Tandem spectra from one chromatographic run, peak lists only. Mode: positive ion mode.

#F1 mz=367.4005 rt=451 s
100.9990;671 210.1149;718 239.1616;687 247.9053;671 251.2058;734 285.0913;671 286.3066;765 290.2615;687 291.1028;874 304.1220;702 313.1615;734 321.1199;999 324.1077;718 324.1794;671 329.1169;687 352.4229;796 355.2221;702 365.1399;702

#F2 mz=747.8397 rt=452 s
177.0883;40 217.1143;38 218.1293;101 219.1257;29 221.1126;47 235.1215;34 247.1291;33 258.1583;45 259.1286;38 275.1620;44 299.1585;304 301.1600;34 367.2249;64 383.2108;34 385.2337;999 386.2370;270 387.2387;47 692.2556;54

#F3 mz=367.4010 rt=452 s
202.1109;495 218.1264;999 226.9544;504 238.0459;486 261.1447;936 268.1466;495 286.3100;702 289.2182;495 292.0336;486 299.1590;693 303.1788;468 310.1826;684 311.2699;531 315.1823;540 355.1136;495 360.1332;576 365.2123;495 365.2581;612

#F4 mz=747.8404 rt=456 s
134.9561;40 191.1003;40 201.0941;40 213.1196;53 217.1197;48 219.0975;503 259.1299;96 260.1323;88 299.1589;87 350.9455;44 367.2225;73 383.2132;59 385.2343;999 386.2345;169 387.2506;72 417.2280;40 595.1605;41 745.4523;47

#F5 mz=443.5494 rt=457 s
128.9656;97 153.1248;85 202.0913;90 241.1533;108 247.0446;85 281.0860;151 301.1003;108 321.0843;195 322.0784;100 323.0698;97 323.0962;97 401.0081;889 402.0112;228 403.0047;999 404.0126;107 405.0018;659 405.0531;97 440.6982;85

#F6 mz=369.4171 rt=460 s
120.0549;75 138.0735;83 144.0856;80 145.8753;70 165.0691;89 178.0854;98 212.8203;81 217.1263;80 220.1095;86 268.2700;73 284.0810;97 285.0913;228 291.2285;72 301.1797;84 327.1706;81 329.2538;81 331.2538;81 367.2228;999

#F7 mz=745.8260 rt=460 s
179.0654;145 182.0745;41 207.1003;45 218.1310;64 219.0935;64 235.0941;67 253.1540;54 254.1581;45 259.1282;66 279.1159;47 299.1595;41 339.1938;83 367.2177;92 385.2331;999 386.2355;240 387.2478;142 403.2507;59 621.3539;51

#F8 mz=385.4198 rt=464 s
164.9677;302 179.0674;236 207.0968;291 218.1262;337 219.0975;916 220.1019;227 253.1557;406 258.1574;561 259.1270;999 290.1501;291 299.1594;723 301.0975;297 327.2236;778 339.1916;470 367.2207;363 369.2368;524 383.2138;406 383.2661;248

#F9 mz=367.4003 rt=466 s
102.0517;171 145.0990;200 148.9751;182 165.0156;163 182.1150;240 188.1631;174 189.0092;280 227.0211;225 227.7499;178 257.0616;167 283.0847;999 284.0836;425 284.1417;167 285.0956;240 301.1697;211 303.1620;207 310.9721;174 365.0103;752

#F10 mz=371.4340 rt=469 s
95.0873;132 106.9329;145 129.0561;108 194.0826;121 214.9128;108 247.0949;108 294.2110;110 311.1967;113 330.8523;108 341.3983;153 345.2510;110 347.1836;121 353.2573;137 362.7554;110 367.1343;108 369.2369;999 369.2957;221 369.3833;110

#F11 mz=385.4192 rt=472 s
178.0939;470 207.0995;346 217.1105;307 218.1266;322 219.0961;660 220.1016;330 227.1397;505 244.1399;446 253.1575;366 258.1525;406 259.1313;354 260.1310;342 299.1590;999 300.1690;322 339.2009;470 367.2158;649 368.2284;362 383.2183;378

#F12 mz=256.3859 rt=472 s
102.0898;596 107.9640;919 119.0238;773 127.9350;596 133.0971;822 135.0948;725 151.8766;596 154.0646;693 156.0291;677 158.9230;580 177.0223;564 187.0020;725 192.1000;773 202.9862;854 211.1113;725 243.0237;564 247.1448;999 250.9537;564

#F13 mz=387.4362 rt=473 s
195.0974;999 204.1075;314 213.1229;435 218.1240;419 219.0980;620 227.1416;548 244.1371;685 259.1306;508 276.1620;302 299.1592;516 325.3306;254 339.1892;302 341.2109;330 367.2253;467 369.2427;371 370.2457;411 371.2461;366 385.2330;705

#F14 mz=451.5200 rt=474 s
123.0404;91 135.1156;62 151.0718;64 158.9706;71 164.9208;62 199.1827;60 236.1740;74 251.1712;90 265.1719;65 307.1861;999 308.1923;804 309.2014;880 310.2023;225 385.2259;62 397.2239;74 407.2121;69 449.2881;79 449.3407;67

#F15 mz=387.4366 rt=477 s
167.0623;58 176.1159;56 195.0969;53 217.1177;152 218.1262;68 219.0954;88 253.1593;50 258.1581;170 259.1648;78 275.1600;62 287.1573;76 298.1539;59 299.1597;999 300.1632;176 301.1693;50 369.2366;221 370.2446;147 385.2317;79

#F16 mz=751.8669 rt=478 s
128.8954;67 153.0533;58 158.9615;58 180.0743;57 217.1216;105 249.1428;52 258.1542;87 297.8325;53 299.1593;302 300.1649;163 316.1596;56 369.2404;153 385.2345;158 386.2413;119 387.2487;999 388.2513;364 389.2524;86 399.8335;67

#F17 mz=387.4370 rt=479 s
123.0404;27 177.0840;38 191.1023;28 207.0926;25 217.1183;95 218.1246;69 219.1313;44 221.1155;27 258.1567;94 273.1458;33 288.1838;25 298.1546;52 299.1601;999 300.1655;149 301.1699;37 369.2393;174 370.2443;84 385.2328;76

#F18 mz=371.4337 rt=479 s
100.9670;356 143.0795;341 169.0243;325 183.0773;418 185.1373;387 278.1030;364 278.1992;318 283.2633;310 287.1714;449 290.0040;434 294.1288;318 303.1617;403 324.3264;356 329.0520;325 349.8764;325 351.9824;356 353.2490;496 369.2423;999

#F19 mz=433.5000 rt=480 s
125.1328;277 182.1577;242 184.1207;267 195.1038;237 221.0582;218 226.9474;351 274.1420;232 345.1982;351 345.2367;237 347.1350;227 347.2164;529 375.2725;331 385.2363;223 401.2234;218 415.2903;218 415.7892;336 431.2720;999 431.3263;218

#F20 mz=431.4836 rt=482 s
121.1036;484 156.0936;494 163.1064;494 209.1152;999 223.1403;514 226.9500;781 263.2196;593 267.2150;465 294.9416;514 345.2485;672 346.6531;504 347.2090;474 370.9101;544 385.2274;593 415.2162;761 415.2680;662 416.2963;574 429.2634;672

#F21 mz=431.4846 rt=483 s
149.0235;217 158.9604;322 226.9507;999 235.1324;226 245.1188;234 306.8242;222 322.2728;201 345.2347;447 347.2118;535 347.2760;217 354.8702;242 363.2451;222 363.2782;209 385.2298;355 404.0703;201 415.2787;226 429.2533;259 429.3165;263

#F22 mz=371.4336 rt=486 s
127.1082;54 147.1109;88 172.0856;50 186.1352;50 187.1518;50 201.1591;50 219.0984;104 239.1460;55 239.9380;86 257.1541;49 265.1897;50 274.1028;49 289.1950;58 293.1948;54 307.2170;55 316.3107;51 353.9790;56 369.2385;999

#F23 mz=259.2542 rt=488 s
121.0994;516 151.0759;450 160.9311;604 169.0426;724 175.1466;472 178.9975;505 180.0773;538 180.9381;461 184.0885;472 195.0345;593 195.0757;516 197.0963;659 202.0377;505 203.1706;549 207.1778;494 227.1407;636 257.1890;472 257.2620;999

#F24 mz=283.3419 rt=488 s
102.0658;786 107.0831;737 123.1090;753 137.0911;803 138.1368;753 142.1221;868 149.1359;917 161.0952;721 163.1448;688 184.1749;770 189.1633;721 201.1698;999 202.1792;737 222.9617;770 226.0355;786 248.2476;688 254.8904;721 265.2481;770

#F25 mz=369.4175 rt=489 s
105.0298;848 147.0118;757 179.0666;727 181.1682;772 208.8996;620 231.8427;908 233.9075;620 241.1938;999 259.1199;681 272.2477;651 277.1945;696 292.1971;696 321.1486;787 321.2591;757 323.7855;696 328.2007;681 340.2115;711 367.2223;636

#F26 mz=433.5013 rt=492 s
195.8858;86 196.1365;87 202.9239;97 203.1734;89 206.2566;128 207.0547;89 226.9501;303 309.1886;95 347.2177;599 348.2163;113 348.2781;86 359.2582;91 378.0378;102 415.2790;795 416.2847;160 417.2856;121 424.4396;95 431.2745;999

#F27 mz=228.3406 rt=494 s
117.9321;999 131.0869;734 143.0889;897 186.9528;754 189.1247;856 207.0372;999 210.2273;856

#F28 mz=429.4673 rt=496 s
91.0714;303 135.0554;352 158.9650;328 171.0818;442 198.9945;434 226.9479;999 287.3534;311 297.0089;328 327.2712;295 340.7804;287 389.2770;295 401.1953;311 415.2780;614 416.2760;319 427.3012;287

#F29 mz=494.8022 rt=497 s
152.0802;523 207.0288;523 220.9310;630 226.9500;999 288.9237;845 314.1237;583 340.2336;892 355.2264;523 387.2346;464 393.2959;476 415.2823;500 429.2367;511 436.4563;500 448.9782;500 479.3420;476 492.0322;595 492.2818;559 492.3147;500

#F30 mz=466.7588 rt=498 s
159.9380;646 178.1013;779 219.0894;632 242.2952;999 262.9293;588 270.3239;617 283.1997;749 285.0544;646 291.1233;602 296.9303;617 297.0366;705 323.9252;617 325.8691;779 372.1761;602 387.2476;940 418.1336;617 431.3623;749 464.0873;602

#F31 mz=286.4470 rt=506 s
114.0366;280 140.0635;274 146.8311;274 151.1444;274 162.9923;335 181.0880;341 187.0783;310 189.1634;487 203.0033;286 211.0305;280 218.1040;298 250.0721;335 256.1563;335 265.2480;298 268.3064;414 273.2173;353 274.8939;384 284.2934;999

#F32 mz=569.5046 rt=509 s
133.9779;354 165.0974;407 220.9312;336 226.9497;999 288.9142;362 289.9230;460 362.9312;424 389.2619;371 430.9121;963 431.8133;513 434.9407;345 440.7989;336 458.3190;354 498.9420;371 504.5534;407 532.8328;380 540.3041;451 567.3820;407

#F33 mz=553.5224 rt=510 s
220.9339;584 226.9478;883 243.9364;519 282.0122;571 288.9212;597 297.1634;623 302.0886;545 350.8985;675 362.9331;714 385.2480;532 386.1702;584 410.3097;519 414.7835;558 419.1788;999 439.1415;727 455.8299;558 518.3129;545 551.3601;623

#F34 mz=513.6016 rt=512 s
238.1289;430 242.9430;408 243.9395;386 276.9362;408 311.1976;416 313.2133;386 344.3602;430 345.2032;576 369.2338;437 397.2716;737 410.2757;408 413.2655;948 439.3128;518 463.3174;605 481.3286;707 495.3392;999 511.3215;437 511.8104;401

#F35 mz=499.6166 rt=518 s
193.1149;294 226.9494;485 235.1569;444 262.1814;294 331.2229;670 347.2516;375 362.9217;364 372.8828;277 427.5113;323 467.3454;999 468.3427;646 469.3662;283 481.3705;751 482.3773;473 496.3504;473 496.5643;364 497.3626;831 497.5799;346

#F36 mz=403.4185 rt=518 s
97.0648;552 119.0846;411 136.9909;411 170.1074;682 171.1180;659 175.1476;999 217.1206;611 258.0577;670 333.8847;447 356.3600;529 363.1949;447 373.9248;529 383.3228;282 385.1662;517 400.3154;494 400.3990;517 401.2276;506 401.3434;564

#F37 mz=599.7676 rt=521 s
158.9725;25 211.0276;26 218.9217;27 226.9558;32 248.1250;29 265.7959;31 298.1661;25 307.2185;25 311.1335;26 311.2333;999 312.2352;232 313.2422;56 313.3210;29 329.2447;395 330.2455;99 331.2457;26 490.4626;29 531.2173;40

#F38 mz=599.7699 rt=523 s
119.0824;83 158.9657;136 159.0937;105 226.1491;86 226.9517;127 266.0587;91 283.1530;77 305.0738;72 311.2330;999 312.2325;315 313.2500;76 326.9729;72 329.2443;449 330.2495;134 352.2577;132 398.8956;134 430.9141;113 566.8890;74

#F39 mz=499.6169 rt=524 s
179.1044;179 226.9477;592 233.1434;199 329.2366;188 330.2144;134 330.2546;140 347.2188;317 399.2832;791 412.3286;222 429.3331;288 430.3327;250 467.3508;608 468.3492;251 481.3610;999 482.3672;188 483.3700;145 496.3463;311 497.3615;295

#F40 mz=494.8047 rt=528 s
153.0484;254 226.9511;593 270.3194;265 271.1694;271 288.9194;999 341.2250;288 357.2430;288 360.9608;294 362.0200;288 363.2401;356 375.3803;339 391.1598;271 411.3259;277 419.2205;260 440.3393;288 441.8057;288 477.3354;514 481.3727;294

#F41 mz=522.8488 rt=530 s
157.9389;921 158.9658;921 176.0258;842 184.9859;999 220.9342;705 253.1177;686 270.3111;842 294.8974;725 301.1559;940 317.9158;783 366.0523;862 367.9888;822 380.2540;783 417.8045;686 484.2383;744 500.6992;803 521.3411;725

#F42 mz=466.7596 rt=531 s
136.0471;606 206.8514;848 214.2540;636 226.9453;636 242.2866;606 259.8348;742 260.8686;606 273.1547;681 308.2865;651 311.1474;606 329.1750;999 375.8512;621 399.1897;681 405.2673;712 431.2758;651 463.7919;606 465.1684;712 465.2322;757

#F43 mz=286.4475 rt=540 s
113.9622;148 119.0846;197 123.1178;176 127.1486;183 133.0995;158 137.1260;158 163.0482;155 163.1523;148 199.1407;165 201.1562;243 205.2006;172 206.8399;155 220.9306;267 229.9018;155 268.3023;162 271.2454;285 284.2053;148 284.2907;999

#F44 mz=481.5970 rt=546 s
121.0665;542 133.0949;530 160.9664;518 193.0721;590 203.1054;662 216.9243;710 226.9496;999 227.9451;578 241.0674;542 265.9548;505 288.9243;638 292.0613;530 301.2353;542 371.1368;759 431.3420;903 446.7551;518 449.0586;602 478.5366;771

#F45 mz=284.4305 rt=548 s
102.0879;623 114.1280;840 139.0621;768 161.1331;608 176.9747;593 189.8728;681 212.8612;768 213.8785;652 216.9201;652 218.9924;681 226.8739;753 242.1592;695 260.7434;652 268.2990;999 269.0955;652 269.7487;666 279.0930;868 279.7482;840

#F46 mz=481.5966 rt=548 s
185.1348;410 214.1492;295 214.9128;263 286.3091;295 305.2512;288 338.2401;340 339.1960;288 347.8958;256 374.4369;275 388.1243;275 403.1073;250 413.8646;263 435.3346;314 438.9836;333 439.1341;999 440.1568;474 441.1235;314 479.2466;263

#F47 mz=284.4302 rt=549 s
116.1049;999 117.0867;424 134.0216;630 189.0073;532 218.9982;554 226.2239;435 268.2904;739

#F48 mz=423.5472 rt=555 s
125.0549;577 194.2044;546 220.9340;718 288.9229;999 295.1889;671 310.8315;702 310.8806;546 333.2196;577 334.2155;624 359.2144;640 385.2271;593 407.2925;733 407.3768;733

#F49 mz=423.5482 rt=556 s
145.1001;212 167.0742;278 171.1157;222 189.1658;268 195.0648;237 212.7535;197 216.9211;197 220.9293;227 226.9485;207 234.9645;217 265.1633;197 288.9183;999 297.1873;182 311.2208;227 354.8850;192 385.2205;197 413.3294;217 421.2397;368

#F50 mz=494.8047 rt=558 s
218.2536;277 226.9465;999 230.0887;266 271.3257;311 288.9190;721 301.2175;277 345.2149;294 381.2954;832 386.1778;316 410.3094;411 423.2879;272 425.3741;272 440.3847;250 457.1116;255 461.0699;316 465.3310;322 479.3461;350 492.5399;266

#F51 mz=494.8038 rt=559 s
135.0555;306 220.9322;576 226.9488;999 243.2875;670 288.9190;829 361.2484;282 362.0847;282 362.9276;446 381.2915;799 382.2964;488 402.1130;347 425.2967;446 446.9527;282 455.1283;359 465.3486;294 479.3434;446 492.5453;841 492.5779;359

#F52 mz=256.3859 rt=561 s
45.0234;686 102.8976;941 121.0971;999 132.9047;803 141.1298;960 147.1495;745 168.1744;784 211.1171;705 215.8910;842 232.0428;902 237.1873;705 238.2553;902

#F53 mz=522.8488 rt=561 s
236.1374;538 238.9957;730 242.0693;615 253.8684;487 270.3134;999 321.8623;512 397.6764;525 406.8390;653 413.1401;564 475.3253;551 481.0469;576 481.5009;641 506.5395;615 512.4365;641 520.3460;615 520.4127;691 520.5825;730 521.2178;538

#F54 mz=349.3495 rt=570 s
101.0513;160 105.0710;149 133.0630;138 145.0573;144 147.1135;227 185.1071;999 186.1137;135 189.0980;160 189.1636;244 189.2020;146 201.1667;198 206.1255;162 217.2002;162 221.0528;138 285.2214;211 291.1342;149 301.1840;133 347.1884;133

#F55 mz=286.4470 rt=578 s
90.9748;361 113.1311;344 167.1079;294 210.1873;504 217.1149;327 220.9378;495 242.1561;327 245.8703;353 261.1355;344 261.9045;327 267.2024;294 268.2996;311 274.2773;344 284.2919;999

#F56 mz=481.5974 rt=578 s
68.9668;328 254.1920;328 256.3060;352 261.1869;391 290.1466;296 296.2383;296 311.2002;551 326.2143;320 326.2430;312 329.2761;288 355.2660;296 356.2738;352 385.2366;304 463.3523;999 463.4278;375 464.5250;384 467.3382;336 479.2143;360

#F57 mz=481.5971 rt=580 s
143.0463;146 235.1235;234 243.1339;222 261.1460;245 261.1805;191 312.2026;163 326.2260;180 330.2120;205 372.1687;141 397.2714;208 398.2759;174 449.3354;152 450.3389;158 461.2202;149 463.3588;999 464.3599;259 474.3023;144 479.3498;222

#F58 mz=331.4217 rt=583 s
119.0818;310 133.1018;241 134.9723;241 147.1154;269 161.1291;233 165.1280;245 172.1194;298 175.1451;326 187.1495;628 201.1604;396 209.1500;363 223.1667;233 236.1649;249 267.2107;343 276.2083;408 285.2206;832 286.2201;298 329.2435;999

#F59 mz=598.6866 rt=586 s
86.0021;429 144.0762;350 184.8830;534 226.9482;999 252.8676;359 254.2871;429 400.8691;350 446.8686;359 450.9030;342 461.2671;368 461.7672;342 499.3686;377 511.3877;359 553.3646;359 565.3126;429 595.9327;412 596.3894;359 596.9053;648

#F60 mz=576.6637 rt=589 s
158.9731;565 193.1355;481 216.9241;481 226.9526;443 306.8955;622 308.8910;886 314.2329;481 438.0956;443 442.8781;810 444.8620;433 492.8932;500 508.1617;452 565.9084;546 573.3999;481 573.6121;424 573.8912;528 573.9257;490 574.4077;999

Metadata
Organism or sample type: Cyanobacteria
Instrument: maXis
Study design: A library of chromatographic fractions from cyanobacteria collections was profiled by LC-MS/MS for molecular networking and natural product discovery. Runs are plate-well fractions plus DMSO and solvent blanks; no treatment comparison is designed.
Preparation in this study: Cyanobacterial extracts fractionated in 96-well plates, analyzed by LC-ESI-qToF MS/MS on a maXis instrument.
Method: LC-ESI-qToF MS/MS, maXis
Project: Cyanobacteria
